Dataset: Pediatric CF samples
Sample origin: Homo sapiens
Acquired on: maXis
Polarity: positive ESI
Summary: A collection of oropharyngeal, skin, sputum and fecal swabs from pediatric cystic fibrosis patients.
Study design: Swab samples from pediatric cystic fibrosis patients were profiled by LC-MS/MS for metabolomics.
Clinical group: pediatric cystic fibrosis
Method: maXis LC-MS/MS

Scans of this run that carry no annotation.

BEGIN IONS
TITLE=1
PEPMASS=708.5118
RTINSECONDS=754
365.1344 100
607.3901 60
663.4528 48
551.3251 45
664.4560 27
552.3324 26
495.2630 26
608.3937 23
366.1381 17
496.2824 10
687.1309 7
706.4807 6
439.2004 6
553.3412 4
686.8163 4
708.5018 4
665.4575 4
END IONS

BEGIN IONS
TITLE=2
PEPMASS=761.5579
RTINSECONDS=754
759.5817 100
761.5514 79
758.5619 78
184.0698 72
175.1317 71
100.1082 70
97.0696 61
445.2321 58
663.4522 46
309.2784 45
447.2944 44
177.1239 40
505.3351 37
233.1799 35
273.1909 34
344.8805 31
241.2121 26
621.4307 26
END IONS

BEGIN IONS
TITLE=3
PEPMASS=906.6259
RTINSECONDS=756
838.6328 100
839.6392 52
840.6504 26
245.0969 19
425.3802 16
841.6448 12
205.1927 12
243.1142 11
905.0424 10
903.6396 9
547.3055 9
133.0784 8
902.6882 8
842.6777 8
283.2612 8
398.2746 8
135.1028 7
838.8082 7
END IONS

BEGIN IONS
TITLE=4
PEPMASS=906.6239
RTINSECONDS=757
838.6465 100
839.6374 42
840.6465 20
904.5469 13
903.6943 11
425.3812 9
337.1091 9
149.0975 6
241.1500 6
305.1324 6
903.6354 6
359.2645 6
109.0901 6
239.1650 6
904.6604 6
249.0692 6
385.1872 6
179.0979 6
END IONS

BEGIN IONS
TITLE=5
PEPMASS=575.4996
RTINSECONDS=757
575.5018 100
337.1049 48
365.1336 24
527.3148 11
261.1069 11
397.3826 8
555.6022 8
178.1111 8
119.0816 7
153.0889 6
289.1697 6
261.1453 6
573.4188 6
537.4933 5
END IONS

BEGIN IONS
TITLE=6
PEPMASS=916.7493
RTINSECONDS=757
309.2789 100
916.7491 25
353.3028 13
913.6617 11
441.3502 10
914.7075 10
913.7080 9
781.5993 9
310.2780 9
331.2359 8
914.6462 7
798.5888 7
912.7119 7
415.2492 6
175.1737 6
599.4062 6
178.0712 6
337.0997 6
END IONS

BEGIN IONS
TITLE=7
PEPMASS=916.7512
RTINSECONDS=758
309.2765 100
310.2794 27
916.7550 24
913.6762 20
544.4072 8
365.1346 7
914.7246 7
291.2210 7
353.2984 7
575.4998 6
914.6354 6
603.4130 6
780.5339 6
147.1128 6
781.5712 6
914.6821 6
397.3231 6
905.2035 6
END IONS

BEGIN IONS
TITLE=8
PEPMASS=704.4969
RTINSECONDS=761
365.1335 100
366.1383 20
663.4498 19
157.1187 10
117.0873 8
467.3124 6
311.2923 5
621.4148 5
226.9476 5
622.4087 4
282.2493 4
438.7957 4
702.5311 4
END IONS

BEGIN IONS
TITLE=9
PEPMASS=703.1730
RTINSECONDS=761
365.1326 100
701.5338 25
175.1286 14
307.2567 13
233.1726 12
447.2870 11
561.3639 10
685.4312 9
115.0705 9
311.2911 9
679.4606 9
505.3394 8
366.1454 8
699.5573 8
686.4334 8
680.4672 7
99.0750 7
633.4754 7
END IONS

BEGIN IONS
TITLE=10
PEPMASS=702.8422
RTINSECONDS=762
365.1333 100
117.0865 30
699.5591 26
233.1708 21
685.4356 21
227.1609 18
226.9471 18
447.2928 17
186.1200 17
445.2804 15
133.0820 14
175.1272 13
115.0704 12
195.1313 12
308.2595 12
619.3981 11
633.5004 11
398.7686 11
END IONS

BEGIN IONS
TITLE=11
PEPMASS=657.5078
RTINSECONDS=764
317.1702 100
309.2773 29
281.2437 26
655.5369 24
657.5034 22
654.5362 22
345.2060 12
318.1763 11
654.6357 10
282.2486 9
340.1298 7
161.1300 7
308.2874 7
339.1210 7
389.2436 6
233.1476 6
242.1664 6
109.0977 6
END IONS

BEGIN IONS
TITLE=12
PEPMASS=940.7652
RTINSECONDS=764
283.2605 100
940.7640 68
284.2666 16
226.9486 15
113.1291 10
517.3935 10
936.7673 10
151.1020 10
184.8864 9
91.0494 9
136.1154 9
211.2018 9
331.1978 9
255.1956 9
436.2668 9
337.2532 8
272.2449 8
597.5052 8
END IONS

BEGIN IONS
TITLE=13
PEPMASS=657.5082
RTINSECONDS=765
317.1707 100
309.2741 46
654.5393 35
281.2450 30
657.5115 30
655.5383 25
337.1137 14
109.0850 10
654.6086 10
620.5544 10
653.5374 10
346.2096 9
247.0882 9
318.1855 9
137.1282 9
319.1851 9
499.4160 8
177.1612 8
END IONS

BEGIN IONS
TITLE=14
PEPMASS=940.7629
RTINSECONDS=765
283.2597 100
940.7542 56
284.2648 23
937.7056 13
937.6390 13
276.1528 12
285.2679 12
182.9657 11
938.9831 10
283.2034 10
183.2096 10
141.1216 9
105.0301 9
168.1183 9
938.1380 9
227.2392 9
233.1686 9
938.6838 8
END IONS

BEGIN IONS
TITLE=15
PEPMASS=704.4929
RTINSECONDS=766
365.1333 100
366.1377 15
233.1718 11
117.0869 7
186.1198 7
563.3743 6
663.4505 6
621.4094 6
157.1167 6
701.5381 6
679.4648 5
175.1266 5
506.3344 5
438.2864 5
308.2625 5
226.9492 5
561.3749 4
702.5474 4
END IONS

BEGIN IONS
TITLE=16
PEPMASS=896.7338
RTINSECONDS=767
283.2601 100
896.7438 50
894.0750 21
554.3423 20
612.9152 18
117.0858 18
284.2642 18
115.0700 16
838.6334 15
233.1706 14
233.0693 13
195.1366 12
893.6798 11
396.3764 11
835.5646 11
360.7465 11
761.6026 11
763.5842 11
END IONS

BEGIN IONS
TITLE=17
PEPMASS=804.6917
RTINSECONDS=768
309.2758 100
310.2733 18
804.6804 17
226.9490 16
138.1049 13
801.5869 11
337.0976 10
377.3136 10
671.5525 10
802.6236 10
97.0970 10
464.4275 10
286.9689 9
291.2074 9
166.0890 9
246.1921 9
400.3015 9
602.4290 9
END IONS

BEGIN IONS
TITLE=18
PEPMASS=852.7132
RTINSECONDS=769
283.2609 100
852.7106 39
284.2668 28
850.6863 15
850.6325 14
149.0900 13
557.4253 13
226.9466 11
539.4430 11
849.6860 10
849.6075 9
293.1327 9
795.5379 8
327.2832 8
309.2740 8
849.7233 8
711.5621 7
280.7153 7
END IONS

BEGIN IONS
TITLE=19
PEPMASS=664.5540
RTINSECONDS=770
664.5557 100
365.1314 44
495.2657 43
337.1054 28
309.2728 28
379.2623 25
283.2612 19
439.1976 18
607.3798 17
551.3342 17
158.9572 16
661.4776 15
97.0965 15
351.1205 14
662.5953 14
167.1419 14
608.3922 13
662.5381 13
END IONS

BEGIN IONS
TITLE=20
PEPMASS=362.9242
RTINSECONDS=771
163.0725 100
105.0281 67
164.0757 25
243.0968 12
90.9733 11
106.0322 8
158.9576 6
307.2186 5
347.2584 4
END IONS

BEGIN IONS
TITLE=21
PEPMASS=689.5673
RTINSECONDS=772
689.5704 100
686.8010 20
297.2761 18
686.4492 12
283.2629 12
687.4784 12
687.7915 10
404.2483 10
563.3793 9
284.2715 9
135.1107 8
269.2461 8
255.2287 7
687.1336 7
375.2414 7
379.2646 6
398.3786 6
308.2703 6
END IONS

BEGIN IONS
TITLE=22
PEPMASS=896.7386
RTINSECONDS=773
283.2594 100
896.7438 35
284.2658 26
89.0551 12
133.0820 11
117.0873 8
894.6920 7
838.6477 7
893.6362 7
893.6801 7
414.3800 5
496.3959 5
563.3760 5
557.4252 4
365.1372 4
97.0952 4
616.4501 4
177.1086 4
END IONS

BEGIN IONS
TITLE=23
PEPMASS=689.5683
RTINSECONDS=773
689.5683 100
687.4703 25
403.2442 24
687.1465 21
687.5101 21
686.8054 21
283.2594 20
686.4406 13
309.2723 12
233.1795 12
347.2574 11
269.2405 9
515.8208 9
405.2538 9
243.1082 8
375.2507 8
223.1317 8
297.2741 8
END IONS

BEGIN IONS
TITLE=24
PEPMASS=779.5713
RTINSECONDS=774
779.5661 100
175.1311 64
233.1723 53
563.3737 40
117.0883 36
447.2936 32
777.5649 32
583.3931 25
777.6024 22
349.2541 22
291.2144 18
118.0924 17
503.3305 16
407.2975 15
289.1941 15
213.1593 15
737.4890 14
438.7942 14
END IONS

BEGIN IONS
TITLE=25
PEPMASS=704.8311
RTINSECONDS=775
365.1360 100
233.1722 19
621.4157 17
175.1304 16
157.1208 15
389.2483 13
409.2636 12
366.1397 12
117.0865 11
438.2886 11
563.3762 11
447.2968 11
505.3364 11
679.4529 11
244.1622 10
186.1218 10
331.2131 8
622.4184 7
END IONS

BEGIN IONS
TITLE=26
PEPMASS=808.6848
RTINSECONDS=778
283.2606 100
806.6703 17
184.0691 17
805.6727 17
549.4173 16
151.1060 14
805.5817 14
643.5371 14
133.0816 13
94.0776 13
805.6331 12
177.1109 11
188.0989 11
505.3355 11
143.1036 11
289.1338 10
282.2848 10
743.5281 10
END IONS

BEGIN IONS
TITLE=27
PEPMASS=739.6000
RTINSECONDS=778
739.5990 100
737.5810 33
284.2677 14
427.2107 14
481.3572 14
188.0972 12
333.1949 11
313.1620 11
455.2360 11
736.8055 11
453.2865 10
93.0672 10
125.0976 10
397.3759 10
165.0883 10
261.1103 10
735.5643 10
390.2700 10
END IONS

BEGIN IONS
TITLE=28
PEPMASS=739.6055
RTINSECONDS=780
739.5993 100
737.5917 17
411.3546 13
736.6172 12
283.2592 11
284.2708 11
447.3618 10
453.3221 10
236.1827 10
675.4976 9
165.0918 9
403.2452 9
701.5196 9
167.0734 9
280.2217 9
95.0766 8
161.0905 8
175.1331 8
END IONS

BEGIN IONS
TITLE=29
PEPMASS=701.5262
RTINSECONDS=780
233.1715 100
447.2912 71
175.1301 67
117.0867 52
679.4615 50
563.3723 45
115.0716 42
291.2152 32
157.1196 32
680.4662 32
467.3031 32
621.4111 32
505.3378 28
389.2574 26
186.1206 24
244.1642 22
564.3773 22
622.4355 21
END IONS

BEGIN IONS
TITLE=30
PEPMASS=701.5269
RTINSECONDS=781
175.1286 100
117.0878 83
447.2924 80
505.3362 78
679.4611 69
233.1713 63
186.1208 60
291.2139 54
389.2469 53
621.4147 52
563.3799 52
157.1200 48
215.1386 29
302.2093 25
506.3379 24
273.1847 24
680.4597 23
409.2652 23
END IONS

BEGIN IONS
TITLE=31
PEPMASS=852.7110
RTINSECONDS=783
283.2604 100
852.7042 29
284.2620 11
END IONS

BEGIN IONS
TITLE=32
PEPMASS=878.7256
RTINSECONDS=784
309.2757 100
878.7300 56
310.2808 32
507.3291 15
353.2448 14
175.1313 13
743.4891 12
255.2109 12
323.2758 11
521.8575 11
133.0993 11
157.0944 11
291.2670 11
663.5214 11
807.5953 11
874.6962 10
437.3054 10
233.1778 10
END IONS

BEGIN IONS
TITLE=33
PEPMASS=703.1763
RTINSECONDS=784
365.1325 100
175.1291 95
233.1707 88
117.0871 83
679.4564 77
447.2914 73
389.2492 59
186.1194 52
291.2112 45
563.3739 45
157.1163 43
505.3319 42
621.4193 37
215.1416 34
244.1614 32
467.3035 30
273.1895 26
380.2425 26
END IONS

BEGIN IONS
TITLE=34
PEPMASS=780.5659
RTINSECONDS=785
233.1723 100
780.5694 89
117.0866 73
157.1212 56
175.1315 54
291.2141 48
184.0720 40
505.3347 39
679.4611 33
621.4186 33
115.0714 25
186.1212 25
447.2896 23
737.4922 21
159.1313 21
389.2530 20
467.3072 19
583.3957 19
END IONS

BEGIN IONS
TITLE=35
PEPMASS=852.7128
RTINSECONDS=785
283.2589 100
852.7192 23
284.2643 21
249.1052 5
849.6830 4
END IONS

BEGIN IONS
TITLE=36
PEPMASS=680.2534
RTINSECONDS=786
365.1335 100
337.1027 42
366.1366 25
338.1068 7
END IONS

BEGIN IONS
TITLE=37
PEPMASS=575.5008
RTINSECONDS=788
337.1021 100
261.1067 77
365.1381 41
575.5009 35
338.1090 15
262.1120 12
147.0159 7
243.0919 6
366.1359 5
573.3674 5
137.1310 5
263.1171 5
132.1021 5
252.2695 5
289.2468 4
219.1222 4
250.1624 4
339.1099 4
END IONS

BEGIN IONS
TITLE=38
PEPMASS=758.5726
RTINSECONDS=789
184.0697 100
445.2312 22
309.2766 15
758.5690 10
706.1496 6
185.0739 6
226.9491 5
337.0979 5
END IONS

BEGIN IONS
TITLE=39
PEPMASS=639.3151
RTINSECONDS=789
325.1978 100
337.1043 72
338.1007 34
637.5267 29
326.2003 24
636.4918 18
339.1077 17
365.1406 17
327.2061 15
325.1629 14
250.2467 14
223.1346 11
301.1749 11
604.8362 11
95.0877 11
193.1584 11
279.1467 10
366.1266 10
END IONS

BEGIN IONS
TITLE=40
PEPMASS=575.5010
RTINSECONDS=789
337.1014 100
365.1354 58
575.4971 46
261.1062 40
338.1096 25
366.1429 12
367.1401 7
147.0112 7
226.9441 6
233.0850 6
164.9184 6
205.0399 6
237.1071 6
166.0844 5
307.1908 5
310.2776 5
265.1423 5
303.8136 5
END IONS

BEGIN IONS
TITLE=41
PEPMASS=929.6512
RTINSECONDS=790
337.1027 100
615.5327 63
365.1300 39
616.5353 21
927.7125 14
366.1394 12
338.1064 11
587.5348 7
794.5020 6
226.9515 6
589.5265 6
681.1072 5
925.6758 5
926.7092 5
790.5789 5
617.5388 5
692.8299 5
243.1646 5
END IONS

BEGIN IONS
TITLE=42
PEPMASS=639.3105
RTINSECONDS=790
337.1010 100
325.1960 91
338.1057 28
353.2464 13
341.2989 12
326.1961 11
636.5056 10
366.1339 10
339.1062 9
163.1407 8
339.2833 8
637.5118 8
323.1666 7
340.0886 7
231.2057 7
521.1168 7
122.0938 7
263.9496 7
END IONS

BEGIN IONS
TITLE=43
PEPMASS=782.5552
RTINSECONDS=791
780.5538 100
184.0695 69
233.1708 21
331.2241 20
117.0854 18
721.4831 17
464.2771 16
679.4557 16
247.8235 13
157.1182 13
779.5573 13
409.2612 11
291.2173 11
621.4036 10
737.4953 10
302.2030 10
505.3249 10
192.1572 10
END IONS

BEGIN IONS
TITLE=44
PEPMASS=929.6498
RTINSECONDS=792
337.1058 100
615.5341 54
365.1316 43
616.5272 23
226.9495 19
338.1018 19
589.5118 17
366.1322 11
548.8352 9
317.2187 9
929.6509 9
804.5530 8
617.5613 8
618.5357 7
615.6938 7
617.5302 7
773.6601 7
723.5004 7
END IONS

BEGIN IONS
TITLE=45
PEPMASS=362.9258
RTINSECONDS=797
105.0289 100
90.9704 25
163.0734 21
158.9591 16
106.0334 15
214.0822 8
266.0627 7
77.0320 6
240.1409 5
164.0779 5
320.1453 4
241.1394 4
345.1546 4
END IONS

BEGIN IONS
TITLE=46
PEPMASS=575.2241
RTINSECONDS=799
337.1021 100
365.1317 45
261.1084 43
338.1056 29
366.1351 18
232.9112 7
262.1096 6
90.9706 5
END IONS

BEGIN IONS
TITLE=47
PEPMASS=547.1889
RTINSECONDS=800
337.1009 100
233.0777 15
338.1032 13
339.1085 4
220.9279 4
END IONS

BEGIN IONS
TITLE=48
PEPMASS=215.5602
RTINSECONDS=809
197.0107 100
160.9875 88
105.0297 71
165.0036 35
178.9970 32
202.0127 29
190.9481 28
184.0034 22
147.9808 20
192.8768 18
137.0765 18
208.9634 17
171.0267 17
180.0130 17
94.9945 16
137.0381 16
134.0824 15
79.0490 15
END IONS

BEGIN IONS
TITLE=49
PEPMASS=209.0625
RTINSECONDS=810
105.0300 100
149.0569 29
199.0383 22
190.9489 19
181.0332 19
197.0144 11
125.0716 9
160.9901 8
106.0341 8
189.0376 8
92.9949 8
105.9582 7
114.9333 7
101.0177 7
183.9975 6
84.9305 6
178.9945 6
183.9665 6
END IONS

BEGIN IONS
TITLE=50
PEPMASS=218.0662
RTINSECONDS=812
215.0197 100
197.0113 26
178.9973 22
105.0272 18
160.9868 18
162.9937 8
147.9780 8
176.9324 7
184.0055 7
177.0467 7
163.9866 7
84.9590 7
118.9251 7
190.9978 6
206.0213 6
195.9767 6
202.0111 6
209.9380 6
END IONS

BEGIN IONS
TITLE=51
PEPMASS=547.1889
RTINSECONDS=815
337.1015 100
233.0777 16
338.1037 15
339.0981 8
234.0784 6
417.0944 6
215.0195 5
END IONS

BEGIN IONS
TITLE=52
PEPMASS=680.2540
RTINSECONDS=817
365.1345 100
337.1026 49
366.1359 18
338.1040 8
END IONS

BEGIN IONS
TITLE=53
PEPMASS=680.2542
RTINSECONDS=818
365.1336 100
337.1027 46
366.1357 21
338.1045 11
END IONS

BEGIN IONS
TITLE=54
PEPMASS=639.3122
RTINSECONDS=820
337.1036 100
325.1941 83
338.1094 23
326.1960 16
339.1061 11
578.6384 10
266.9404 10
515.8388 10
91.0198 9
390.2298 8
433.0407 8
514.2513 8
522.2422 8
205.0181 7
257.0120 7
488.7130 7
524.6395 7
149.0554 7
END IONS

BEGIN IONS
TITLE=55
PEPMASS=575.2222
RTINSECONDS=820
337.1042 100
365.1360 85
366.1407 27
261.1068 24
338.1068 14
339.1110 10
427.0990 9
507.3799 6
266.9059 6
163.0749 6
360.8048 6
415.0369 6
266.0170 5
417.0804 5
433.7961 5
410.9653 5
456.8466 5
250.9436 5
END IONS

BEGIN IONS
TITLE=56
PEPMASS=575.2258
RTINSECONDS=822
337.1011 100
365.1355 93
261.1070 41
366.1434 16
338.1011 14
233.0605 11
338.1558 9
241.0013 9
356.1119 8
330.6716 8
262.1089 8
336.9769 8
264.9986 8
151.0647 7
542.0521 7
150.0600 7
417.1130 7
555.0474 7
END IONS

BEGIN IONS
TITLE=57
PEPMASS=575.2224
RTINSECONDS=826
337.1033 100
365.1345 72
261.1060 37
338.1016 12
233.0741 10
366.1369 10
258.1233 7
163.0723 6
149.0569 6
261.1483 5
283.0822 5
462.9801 5
339.1002 5
337.2316 5
416.7586 5
375.2205 4
527.8314 4
355.1096 4
END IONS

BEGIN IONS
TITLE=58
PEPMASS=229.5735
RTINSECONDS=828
105.0292 100
149.0561 56
168.9247 16
115.9603 13
148.9896 12
124.0858 12
123.0781 11
84.9352 11
215.0211 11
201.9280 11
77.0342 10
131.9679 10
201.9811 10
153.0943 9
132.8988 9
130.9580 8
155.9861 8
216.8516 8
END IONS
